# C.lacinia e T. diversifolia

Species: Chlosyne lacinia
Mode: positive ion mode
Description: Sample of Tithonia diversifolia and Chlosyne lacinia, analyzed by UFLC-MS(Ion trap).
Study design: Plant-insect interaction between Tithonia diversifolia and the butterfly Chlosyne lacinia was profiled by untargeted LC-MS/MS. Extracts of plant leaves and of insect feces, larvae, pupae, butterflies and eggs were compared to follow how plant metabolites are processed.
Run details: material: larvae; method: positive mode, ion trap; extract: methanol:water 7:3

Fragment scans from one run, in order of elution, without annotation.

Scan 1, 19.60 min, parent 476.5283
458.349; 999 | 335.316; 449 | 415.340; 125 | 261.133; 52 | 177.222; 28 | 243.180; 21 | 459.339; 20 | 173.204; 17 | 375.867; 10

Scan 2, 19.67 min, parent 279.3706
219.118; 999 | 205.147; 409 | 149.120; 316 | 201.071; 263 | 261.117; 29

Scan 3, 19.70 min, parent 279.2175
219.098; 999 | 149.126; 279 | 201.069; 215 | 111.148; 64 | 270.242; 41 | 260.242; 35 | 205.109; 32 | 233.092; 26 | 204.876; 24 | 242.174; 22 | 167.180; 21 | 240.179; 14

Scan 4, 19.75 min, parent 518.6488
500.389; 999 | 184.155; 296 | 501.415; 231 | 441.428; 29

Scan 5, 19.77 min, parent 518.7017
500.418; 999 | 184.136; 271 | 501.400; 151 | 185.148; 13 | 441.429; 12

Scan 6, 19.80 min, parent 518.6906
500.429; 999 | 184.161; 438 | 501.394; 103 | 185.198; 14 | 335.305; 14 | 441.227; 10

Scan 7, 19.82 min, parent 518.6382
500.428; 999 | 184.189; 208 | 501.383; 158

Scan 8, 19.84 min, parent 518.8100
500.426; 999 | 184.149; 353 | 501.398; 130 | 258.180; 59 | 501.571; 25 | 441.367; 20 | 501.846; 15

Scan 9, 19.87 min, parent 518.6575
500.389; 999 | 184.135; 679 | 501.378; 148 | 500.944; 18 | 372.211; 17

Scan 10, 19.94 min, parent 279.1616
219.112; 999 | 149.156; 622 | 201.133; 141 | 205.187; 129 | 261.055; 46 | 207.148; 20 | 167.120; 16 | 193.147; 14 | 243.209; 13

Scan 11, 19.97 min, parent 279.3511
219.105; 999 | 149.139; 595 | 205.158; 167 | 201.149; 152 | 260.898; 20 | 119.117; 18 | 167.148; 18

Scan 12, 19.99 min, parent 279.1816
219.090; 999 | 149.118; 631 | 201.146; 273 | 205.105; 157 | 233.159; 28 | 163.117; 25 | 169.211; 24 | 222.273; 22 | 165.055; 15 | 243.274; 13 | 237.274; 12 | 190.991; 11 | 210.185; 11
